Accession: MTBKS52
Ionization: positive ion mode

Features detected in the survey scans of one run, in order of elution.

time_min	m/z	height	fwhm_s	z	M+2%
17.51	480.425	2.2e1	5	-	-
17.52	265.957	7.7e1	4	-	-
17.52	622.400	7.5e1	5	-	-
17.52	596.563	6.8e1	7	-	-
17.52	550.493	6.5e1	3	-	-
17.52	582.549	6.3e1	12	-	-
17.52	441.281	5.8e1	10	-	-
17.52	649.593	4.3e1	4	-	-
17.52	559.461	2.9e1	11	-	-
17.53	552.509	7.2e1	43	-	-
17.53	590.518	6.7e1	4	-	-
17.53	538.500	6.5e1	4	-	-
17.53	692.671	4.3e1	3	-	-
17.53	593.549	3.8e1	8	-	-
17.53	586.497	3.0e1	8	-	-
17.53	528.518	2.1e1	4	-	-
17.53	685.588	1.9e1	4	-	-
17.53	507.439	1.6e1	4	-	-
17.54	622.576	8.4e1	17	-	-
17.54	568.538	6.2e1	11	-	-
17.54	574.493	5.3e1	14	-	-
17.54	579.531	4.2e1	3	-	-
17.54	129.991	4.1e1	18	-	-
17.54	413.254	3.8e1	4	-	-
17.54	658.591	3.8e1	4	-	-
17.54	716.644	2.9e1	8	-	-
17.54	492.422	2.7e1	5	-	-
17.54	415.193	2.5e1	6	-	-
17.54	714.619	2.5e1	7	-	-
17.54	584.579	2.4e1	7	-	-
17.54	498.464	2.3e1	6	-	-
17.54	533.439	1.8e1	3	-	-
17.55	594.555	8.4e1	17	-	-
17.55	636.593	7.6e1	20	1	83
17.55	610.586	7.2e1	14	-	-
17.55	536.476	5.6e1	15	-	-
17.55	540.521	5.2e1	4	-	-
17.55	473.198	3.6e1	5	-	-
17.55	469.896	3.4e1	5	-	-
17.55	535.456	3.1e1	10	-	-
